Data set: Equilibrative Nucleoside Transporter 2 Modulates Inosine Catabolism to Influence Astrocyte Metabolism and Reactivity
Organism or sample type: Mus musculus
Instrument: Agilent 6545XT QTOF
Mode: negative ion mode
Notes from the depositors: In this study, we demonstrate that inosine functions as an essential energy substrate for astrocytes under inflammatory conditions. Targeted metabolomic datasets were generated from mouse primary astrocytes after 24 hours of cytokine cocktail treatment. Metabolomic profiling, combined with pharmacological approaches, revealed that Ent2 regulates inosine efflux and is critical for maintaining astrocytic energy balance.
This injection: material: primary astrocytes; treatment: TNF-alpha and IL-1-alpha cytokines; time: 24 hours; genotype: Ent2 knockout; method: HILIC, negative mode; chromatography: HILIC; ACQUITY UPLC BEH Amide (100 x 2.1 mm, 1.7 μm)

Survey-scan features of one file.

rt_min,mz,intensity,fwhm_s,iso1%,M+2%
3.83,493.0,1.3e3,4,-,-
3.83,755.0,1.2e3,4,-,-
3.83,657.0,1.2e3,3,-,-
3.83,919.0,9.0e2,3,-,-
3.83,1083.0,3.9e2,2,-,-
3.83,411.0,2.6e3,4,-,-
3.83,329.0,2.4e3,3,-,-
3.83,591.0,1.7e3,4,-,-
3.83,673.0,1.3e3,4,-,-
3.83,837.0,1.2e3,3,-,-
3.83,427.0,8.7e2,5,-,-
3.83,852.9,8.4e2,2,-,-
3.83,934.9,7.0e2,4,-,-
3.83,509.0,6.4e2,3,-,-
3.83,1017.0,5.8e2,3,-,-
3.84,345.0,3.0e3,2,-,-
3.84,509.0,1.1e3,3,-,-
3.84,770.9,9.9e2,3,-,-
3.84,868.9,5.0e2,2,-,-
3.84,950.9,4.3e2,2,-,-
3.85,181.0,1.2e3,4,-,-
3.85,606.9,1.1e3,3,-,-
3.85,427.0,1.1e3,4,-,-
3.85,622.9,7.9e2,3,-,-
3.85,524.9,7.6e2,4,-,-
3.85,786.9,6.1e2,2,-,-
3.86,99.0,1.7e3,5,-,-
3.86,247.0,1.1e3,5,-,-
3.86,442.9,6.4e2,5,-,-
3.86,704.9,5.6e2,2,-,-
3.86,337.0,5.5e2,4,-,-
3.86,278.9,5.2e2,12,-,-
3.86,217.0,4.2e2,37,-,-
3.86,516.9,3.9e2,2,-,-
3.87,540.9,6.2e2,5,-,-
3.87,376.9,5.3e2,8,-,-
3.88,157.0,6.1e3,7,6,6
3.89,360.9,9.8e2,7,-,-
3.90,263.0,9.9e2,7,-,-
3.91,88.0,5.9e2,6,-,-
3.91,156.0,4.7e2,4,-,-
3.92,119.0,6.2e3,3,7,-
3.92,221.0,8.2e2,2,-,-
3.93,227.1,1.3e3,3,-,-
3.98,167.0,8.5e2,8,-,-
3.98,84.0,3.9e2,6,-,-
3.99,98.9,1.8e4,6,-,-
3.99,145.1,1.4e4,7,5,-
3.99,127.1,2.5e3,7,-,-
3.99,83.0,2.1e3,7,-,-
3.99,74.0,1.5e3,12,-,-
3.99,128.0,7.9e2,5,-,-
4.00,100.9,4.7e3,7,-,-
4.00,101.1,9.1e2,6,-,-
4.01,183.0,7.6e2,6,-,-
4.05,61.0,5.5e2,10,-,-
4.07,104.0,2.2e3,10,-,-
4.10,121.0,8.9e2,7,-,-
4.11,77.0,8.5e2,7,-,-
4.11,99.0,7.0e2,3,-,-
4.13,242.1,1.8e4,5,5,-
4.13,171.0,7.8e2,6,-,-
4.13,168.0,5.7e2,6,-,-
4.14,316.1,6.4e3,5,10,-
4.20,85.0,2.5e4,5,3,-
4.20,129.0,1.9e3,5,-,-
4.20,167.0,7.1e2,4,-,-
4.20,151.0,4.6e2,3,-,-
4.23,87.0,2.5e3,4,-,-
4.23,131.0,4.4e2,4,-,-
4.27,214.0,9.1e3,5,4,-
4.27,79.0,2.1e3,6,-,-
4.28,140.0,1.2e3,7,-,-
4.28,100.9,5.3e3,71,-,-
4.28,83.0,1.5e3,60,-,-
4.30,98.9,1.8e4,71,-,-
4.32,320.1,4.9e2,4,-,-
4.36,359.1,9.9e2,6,-,-
4.36,239.1,5.0e2,6,-,-
4.37,161.0,3.9e3,5,-,-
4.37,71.0,6.7e2,8,-,-
4.37,97.0,4.7e2,6,-,-
4.37,179.1,6.2e4,5,4,1
4.37,87.0,3.6e3,5,-,-
4.37,99.0,1.2e3,9,-,-
4.37,125.0,1.0e3,5,-,-
4.41,117.0,1.7e3,6,-,-
4.43,324.1,4.4e2,3,-,-
4.44,73.0,8.0e3,4,-,-
4.47,147.0,7.3e2,3,-,-
4.47,459.0,7.2e2,4,-,-
4.47,421.1,1.1e4,3,10,6
4.47,306.1,3.1e3,3,-,-
4.47,88.0,3.0e3,4,-,-
4.47,130.1,2.2e3,3,-,-
4.47,174.0,2.0e3,3,-,-
4.47,101.0,5.9e2,9,-,-
4.47,103.0,5.7e2,5,-,-
4.47,129.0,5.5e2,4,-,-
4.47,115.0,5.1e2,4,-,-
4.48,272.1,3.9e2,3,-,-
4.49,419.1,3.8e3,4,13,-
4.49,457.0,4.0e2,2,-,-
4.52,74.0,5.3e2,7,-,-
4.52,102.1,3.0e4,4,3,-
4.52,146.0,2.5e4,4,4,-
4.52,128.0,4.8e3,4,-,-
4.52,184.0,2.1e3,6,-,-
4.52,331.1,5.1e2,3,-,-
4.52,407.0,3.8e2,3,-,-
4.53,168.0,1.3e3,5,-,-
4.57,61.0,3.8e2,2,-,-
4.61,307.1,7.7e2,5,-,-
4.62,88.0,8.6e3,4,-,-
4.62,132.0,8.0e3,4,6,-
4.64,115.0,5.2e3,5,-,-
4.64,170.0,8.7e2,4,-,-
4.64,154.0,4.8e2,6,-,-
4.65,133.0,5.6e3,4,-,-
4.65,71.0,5.4e3,5,-,-
4.65,73.0,3.8e3,4,-,-
4.65,89.0,2.0e3,5,-,-
4.69,225.1,2.9e3,4,-,-
4.69,160.1,7.6e2,4,-,-
4.69,110.1,4.7e2,5,-,-
4.82,386.0,1.7e3,3,-,-
4.85,79.0,2.8e3,4,-,-
4.85,81.0,1.5e3,4,-,-
4.85,61.0,4.7e2,24,-,-
4.91,59.0,1.1e3,26,-,-
4.94,157.0,7.2e2,24,-,-
5.01,346.1,2.2e3,3,-,-
5.02,141.0,7.0e2,25,-,-
5.07,136.9,3.7e2,8,-,-
5.09,606.1,1.3e4,3,13,-
5.09,644.0,1.0e3,4,-,-
5.10,190.0,5.2e2,6,-,-
5.11,121.0,2.0e3,11,-,-
5.11,662.1,1.1e3,4,-,-
5.11,80.0,8.6e2,4,-,-
5.12,97.0,6.9e3,3,-,-
5.12,540.1,6.9e2,4,-,-
5.12,165.0,4.2e2,4,-,-
5.13,197.0,6.1e2,14,-,-
5.15,333.1,1.7e3,4,-,-
5.16,157.0,4.3e2,5,-,-
5.18,154.9,1.3e3,21,-,-
5.20,173.0,1.1e3,18,-,-
5.21,77.0,4.3e3,52,-,-
5.21,136.9,5.0e2,4,-,-
5.22,487.1,4.5e2,2,-,-
5.23,323.0,7.6e3,3,10,-
5.23,121.0,2.6e3,11,-,-
5.24,190.0,8.1e2,5,-,-
5.25,79.0,6.1e4,3,-,-
5.25,210.0,2.0e3,3,-,-
5.25,97.0,1.2e3,3,-,-
5.25,232.0,7.2e2,3,-,-
5.25,421.1,5.2e2,2,-,-
5.26,524.1,1.9e3,2,-,-
5.26,77.0,1.4e3,12,-,-
5.26,248.0,1.1e3,3,-,-
5.26,63.0,5.2e2,3,-,-
5.27,85.0,2.7e3,2,-,-
5.28,85.0,6.1e3,3,-,-
5.28,95.0,1.0e3,9,-,-
5.28,129.0,7.0e2,3,-,-
5.28,111.0,3.8e2,3,-,-
5.30,173.0,1.4e3,7,-,-
5.30,141.0,5.3e2,5,-,-
5.31,119.0,2.0e3,17,-,-
5.32,445.1,2.5e3,3,-,-
5.32,565.0,3.9e2,3,-,-
5.34,347.0,2.0e4,3,8,-
5.34,385.0,1.0e3,4,-,-
5.34,369.0,4.6e2,3,-,-
5.37,154.9,1.2e3,7,-,-
5.37,197.0,5.3e2,6,-,-
5.39,146.0,3.5e3,3,-,-
5.39,190.0,9.2e2,2,-,-
5.39,229.0,5.1e2,4,-,-
5.39,165.0,4.8e2,14,-,-
5.41,178.9,7.9e2,3,-,-
5.42,154.0,4.7e2,5,-,-
5.43,232.9,1.2e3,8,-,-
5.43,330.9,9.4e2,7,-,-
5.43,296.9,5.5e2,6,-,-
5.43,314.9,4.6e2,6,-,-
5.43,234.9,4.6e2,9,-,-
5.43,314.9,4.5e2,4,-,-
5.44,97.0,1.3e5,6,-,-
5.44,194.9,1.5e4,6,-,-
5.44,176.9,7.4e3,6,-,-
5.44,292.9,3.9e3,7,-,-
5.44,236.9,3.7e3,4,-,-
5.44,278.9,2.3e3,5,-,-
5.44,354.1,2.0e3,3,-,-
5.44,414.8,1.1e3,4,-,-
5.44,254.9,8.7e2,6,-,-
5.44,428.9,7.8e2,7,-,-
5.44,99.0,7.2e2,7,-,-
5.44,158.9,6.4e2,6,-,-
5.45,79.0,4.4e5,10,-,-
5.45,81.0,1.3e3,11,-,-
5.45,174.9,1.2e3,6,-,-
5.45,156.9,1.1e3,5,-,-
5.45,334.9,8.0e2,5,-,-
5.45,250.0,7.7e2,3,-,-
5.45,216.9,6.8e2,10,-,-
5.45,129.0,6.4e2,3,-,-
5.45,260.9,4.2e2,5,-,-
5.45,488.9,4.2e2,4,-,-
5.46,390.9,9.6e2,6,-,-
5.46,63.0,2.7e3,10,-,-
5.47,426.0,2.5e4,3,7,2
5.47,259.0,5.2e2,3,-,-
5.48,524.0,5.5e2,3,-,-
5.51,322.0,1.4e3,4,-,-
5.54,167.0,3.3e3,3,-,-
5.55,185.0,1.3e3,3,-,-
5.56,140.0,6.0e3,4,-,-
5.56,238.0,5.7e2,5,-,-
5.59,338.1,1.1e3,3,-,-
5.60,117.0,9.7e2,4,-,-
5.60,73.0,5.3e2,4,-,-
5.61,73.0,9.6e2,4,-,-
5.66,101.0,2.3e3,3,-,-
5.66,83.0,4.4e2,4,-,-
5.66,85.0,7.8e3,3,-,-
5.66,147.0,1.8e3,14,-,-
5.67,726.2,2.6e3,3,26,-
5.67,362.6,1.6e3,3,-,-
5.67,363.1,7.2e2,2,-,-
5.67,103.0,6.7e2,9,-,-
5.71,403.0,1.8e3,3,-,-
5.72,191.0,1.6e4,16,6,-
5.72,242.1,8.9e2,5,-,-
5.73,173.0,4.2e2,17,-,-
5.73,123.0,4.0e2,5,-,-
5.74,87.0,1.7e4,15,3,-
5.74,85.0,1.0e4,6,-,-
5.74,168.0,4.9e3,5,-,-
5.74,129.0,2.6e3,16,-,-
5.74,280.0,5.0e2,5,-,-
5.75,111.0,1.2e4,15,-,-
5.78,86.0,4.9e2,14,-,-
5.78,294.0,4.7e2,13,-,-
5.79,174.9,9.8e2,10,-,-
5.79,67.0,4.2e2,13,-,-
5.80,295.0,1.9e3,13,-,-
5.80,59.0,4.5e2,11,-,-
5.81,337.0,7.3e2,14,-,-
5.83,592.1,7.4e2,2,-,-
5.85,112.0,6.4e2,16,-,-
5.85,259.0,4.2e2,2,-,-
5.86,155.0,3.9e2,9,-,-
5.89,579.0,6.2e3,2,-,-
5.91,320.1,5.5e3,3,13,-
5.91,426.0,1.0e3,5,-,-
5.91,528.0,8.9e2,6,-,-
5.91,216.1,8.7e2,3,-,-
5.91,158.9,4.1e2,5,-,-
5.91,506.0,7.0e4,5,6,1
5.91,302.1,3.9e3,3,9,-
5.91,240.1,1.7e3,3,-,-
5.91,110.0,1.3e3,3,-,-
5.91,588.0,5.8e2,6,-,-
5.91,217.0,4.8e2,7,-,-
5.92,543.9,1.6e3,6,-,-
5.92,134.0,3.9e2,4,-,-
5.97,194.9,4.1e2,12,-,-
5.98,273.0,7.2e2,5,-,-
5.99,174.9,1.0e3,8,-,-
6.01,234.9,4.4e2,4,-,-
6.02,85.0,5.1e3,12,-,-
6.04,436.1,2.8e3,3,-,-
6.05,442.0,1.4e3,5,-,-
6.05,259.0,1.2e3,3,-,-
6.05,422.1,5.3e2,2,-,-
6.08,190.0,1.1e3,13,-,-
6.09,165.0,4.3e2,11,-,-
6.09,78.0,4.0e2,9,-,-
6.11,59.0,3.9e2,12,-,-
6.11,146.0,4.7e3,13,-,-
6.11,154.9,9.3e2,5,-,-
6.11,173.0,9.2e2,7,-,-
6.11,141.0,3.7e2,5,-,-
6.16,403.6,1.1e3,3,-,-
6.16,649.1,9.7e2,6,-,-
6.17,304.1,7.7e2,4,-,-
6.17,128.0,6.6e2,4,-,-
6.18,611.1,4.3e4,5,14,6
6.18,483.0,6.1e3,4,9,-
6.18,305.1,2.5e3,5,-,-
6.18,272.1,1.5e3,5,-,-
6.18,306.1,9.0e2,6,-,-
6.18,633.1,6.9e2,6,-,-
6.18,403.0,5.1e2,2,-,-
6.18,667.1,3.9e2,2,-,-
6.19,305.6,6.1e2,5,-,-
6.19,742.1,4.7e2,3,-,-
6.25,230.5,5.1e2,2,-,-
6.26,85.0,2.9e3,2,-,-
6.34,535.1,1.0e3,3,-,-
6.36,79.0,6.5e3,3,-,-
6.36,482.0,1.6e3,4,-,-
6.36,295.0,6.1e2,11,-,-
6.38,85.0,2.7e3,6,-,-
6.44,145.1,1.4e3,7,-,-
6.50,522.0,2.5e3,5,-,-
6.50,85.0,2.2e3,6,-,-
6.50,435.1,4.2e2,6,-,-
6.51,295.0,7.2e2,6,-,-
6.60,79.0,4.6e3,12,-,-
6.64,165.0,8.5e2,82,-,-
6.65,176.9,4.2e2,79,-,-
6.70,216.1,6.4e2,4,-,-
6.78,121.0,2.6e3,339,-,-
6.79,79.0,3.2e3,4,-,-
6.79,85.0,5.3e2,5,-,-
6.82,159.1,5.2e2,7,-,-
6.83,77.0,1.4e3,185,-,-
6.91,62.0,5.7e2,228,-,-
6.92,234.0,4.1e2,30,-,-
6.99,85.0,5.1e2,11,-,-
7.03,79.0,2.5e3,11,-,-
7.07,85.0,5.5e2,19,-,-
7.12,234.0,4.1e2,9,-,-
7.16,79.0,2.3e3,5,-,-
7.25,234.0,3.9e2,8,-,-
7.25,265.1,5.1e2,78,-,-
7.25,80.9,3.7e2,9,-,-
7.28,79.0,2.2e3,8,-,-
7.31,156.9,5.2e2,32,-,-
7.32,116.9,3.9e2,29,-,-
7.36,234.0,4.3e2,8,-,-
7.40,79.0,1.9e3,17,-,-
7.41,257.0,3.7e2,16,-,-
7.46,234.0,4.5e2,8,-,-
7.52,232.9,1.4e3,48,-,-
7.55,194.9,6.8e2,78,-,-
7.55,80.9,4.2e2,11,-,-
7.56,234.0,3.8e2,3,-,-
7.60,1240.1,4.7e2,3,-,-
7.61,1239.9,5.4e2,4,-,-
7.66,234.0,4.8e2,13,-,-
7.71,85.0,4.9e2,23,-,-
7.76,79.0,1.5e3,11,-,-
7.83,83.0,4.4e2,39,-,-
7.94,79.0,1.6e3,16,-,-
8.00,197.0,1.8e3,96,-,-
8.02,176.9,4.3e2,98,-,-
8.04,87.0,9.1e2,77,-,-
8.04,80.9,3.9e2,37,-,-
8.19,111.0,6.2e2,79,-,-
8.29,258.9,3.9e2,19,-,-
8.33,79.0,1.4e3,15,-,-
8.35,85.0,5.8e2,53,-,-
8.37,191.0,1.0e3,135,-,-
8.54,417.1,4.0e2,33,-,-
8.64,79.0,1.4e3,19,-,-
8.68,194.9,8.6e2,73,-,-
8.68,116.9,3.9e2,25,-,-
8.69,259.6,6.8e2,37,-,-
8.72,435.1,1.2e3,35,-,-
8.84,79.0,9.8e2,3,-,-
8.84,336.9,4.0e2,19,-,-
8.85,154.9,8.3e3,239,-,-
8.86,683.3,1.2e3,17,-,-
8.89,136.9,2.3e3,242,-,-
8.90,173.0,1.0e4,240,-,-
8.92,179.0,5.3e2,177,-,-
8.94,197.0,2.1e3,97,-,-
8.94,684.3,3.7e2,14,-,-
8.98,79.0,8.6e2,2,-,-
8.99,175.0,7.5e2,235,-,-
9.08,79.0,9.2e2,9,-,-
9.13,119.0,2.9e3,367,8,-
9.16,79.0,8.8e2,6,-,-
9.17,156.9,7.3e2,99,-,-
9.18,174.0,1.0e3,149,-,-
9.21,79.0,1.0e3,4,-,-
9.22,155.9,8.2e2,225,-,-
9.29,483.4,4.1e2,8,-,-
9.30,79.0,1.0e3,5,-,-
9.38,66.0,4.1e2,41,-,-
9.39,79.0,1.0e3,3,-,-
9.41,78.0,7.7e2,208,-,-
9.48,484.1,3.8e2,2,-,-
9.48,79.0,1.1e3,3,-,-
9.52,97.0,3.9e2,71,-,-
9.53,80.9,3.8e2,5,-,-
9.53,79.0,1.2e3,2,-,-
9.58,120.0,4.0e2,6,-,-
9.69,416.1,3.9e2,27,-,-
9.72,120.0,4.0e2,4,-,-
9.73,233.9,4.7e2,219,-,-
9.75,79.0,1.0e3,9,-,-
9.75,167.0,5.0e2,216,-,-
9.81,396.9,4.2e2,19,-,-
